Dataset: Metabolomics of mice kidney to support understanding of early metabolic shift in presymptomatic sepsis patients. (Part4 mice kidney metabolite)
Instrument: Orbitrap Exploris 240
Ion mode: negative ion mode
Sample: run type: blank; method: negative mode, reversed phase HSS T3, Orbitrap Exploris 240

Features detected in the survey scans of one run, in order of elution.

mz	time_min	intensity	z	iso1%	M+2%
136.863	10.38	4.2e4	-	-	-
227.901	10.38	3.2e4	-	-	-
164.897	10.38	2.4e4	-	-	-
186.853	10.39	6.5e4	-	-	-
342.825	10.39	4.0e4	-	-	-
312.851	10.39	3.8e4	-	-	-
134.047	10.39	3.8e4	-	-	-
793.691	10.39	3.5e4	-	-	-
271.893	10.39	2.5e4	-	-	-
335.881	10.39	2.5e4	-	-	-
191.946	10.40	3.3e4	-	-	-
172.909	10.40	3.0e4	-	-	-
344.864	10.40	2.9e4	-	-	-
200.852	10.41	3.5e4	-	-	-
463.891	10.41	3.4e4	-	-	-
673.706	10.41	2.7e4	-	-	-
433.872	10.41	2.5e4	-	-	-
325.907	10.42	3.2e4	-	-	-
191.937	10.42	2.8e4	-	-	-
396.877	10.42	2.6e4	-	-	-
462.878	10.43	6.6e4	-	-	-
198.864	10.43	4.5e4	-	-	-
678.795	10.43	3.5e4	-	-	-
256.867	10.43	3.4e4	-	-	-
665.778	10.43	2.6e4	-	-	-
301.814	10.45	5.9e4	-	-	-
550.799	10.45	4.4e4	-	-	-
100.938	10.45	4.2e4	-	-	-
100.929	10.45	3.9e4	-	-	-
398.887	10.45	3.6e4	-	-	-
402.163	10.45	3.5e4	-	-	-
237.824	10.45	3.4e4	-	-	-
310.842	10.45	3.3e4	-	-	-
248.805	10.45	3.3e4	-	-	-
147.935	10.45	3.1e4	-	-	-
167.924	10.45	2.9e4	-	-	-
305.860	10.45	2.8e4	-	-	-
186.114	10.45	2.7e4	-	-	-
299.259	10.45	2.6e4	-	-	-
530.806	10.46	2.9e4	-	-	-
231.871	10.47	3.0e4	-	-	-
519.778	10.47	2.9e4	-	-	-
322.888	10.48	4.2e4	-	-	-
657.717	10.48	2.7e4	-	-	-
451.808	10.49	4.1e4	-	-	-
159.947	10.49	3.2e4	-	-	-
141.936	10.49	3.2e4	-	-	-
463.891	10.49	3.1e4	-	-	-
126.905	10.49	2.8e4	-	-	-
147.939	10.49	2.8e4	-	-	-
228.897	10.49	2.2e4	-	-	-
793.690	10.50	5.4e4	-	-	-
136.905	10.50	3.5e4	-	-	-
270.971	10.50	2.4e4	-	-	-
75.009	10.50	2.2e4	-	-	-
357.922	10.51	4.2e4	-	-	-
657.749	10.51	3.3e4	-	-	-
190.923	10.51	2.9e4	-	-	-
594.838	10.52	3.1e4	-	-	-
292.869	10.52	2.9e4	-	-	-
121.923	10.53	4.1e4	-	-	-
280.869	10.53	3.8e4	-	-	-
136.863	10.53	3.5e4	-	-	-
312.851	10.53	3.1e4	-	-	-
679.703	10.53	2.5e4	-	-	-
602.765	10.53	2.3e4	-	-	-
216.870	10.54	3.2e4	-	-	-
220.896	10.54	2.5e4	-	-	-
174.961	10.54	2.5e4	-	-	-
778.711	10.54	2.4e4	-	-	-
146.927	10.54	2.3e4	-	-	-
544.819	10.56	3.6e4	-	-	-
297.827	10.56	3.5e4	-	-	-
290.890	10.56	3.2e4	-	-	-
117.913	10.56	3.1e4	-	-	-
160.893	10.56	3.0e4	-	-	-
790.695	10.56	2.6e4	-	-	-
469.284	10.57	9.3e4	-	-	-
557.871	10.57	3.9e4	-	-	-
305.870	10.57	3.6e4	-	-	-
624.804	10.57	2.8e4	-	-	-
673.705	10.57	2.7e4	-	-	-
384.874	10.58	3.5e4	-	-	-
482.811	10.58	3.4e4	-	-	-
494.815	10.58	2.4e4	-	-	-
297.925	10.59	4.1e4	-	-	-
654.720	10.59	2.2e4	-	-	-
185.911	10.60	4.0e4	-	-	-
426.172	10.60	3.5e4	-	-	-
202.867	10.60	3.2e4	-	-	-
128.950	10.60	3.1e4	-	-	-
215.882	10.60	3.0e4	-	-	-
195.855	10.60	2.9e4	-	-	-
100.926	10.61	4.4e4	-	-	-
573.788	10.61	4.0e4	-	-	-
102.938	10.61	3.6e4	-	-	-
524.775	10.61	3.3e4	-	-	-
583.810	10.61	3.3e4	-	-	-
251.915	10.61	2.9e4	-	-	-
588.898	10.61	2.8e4	-	-	-
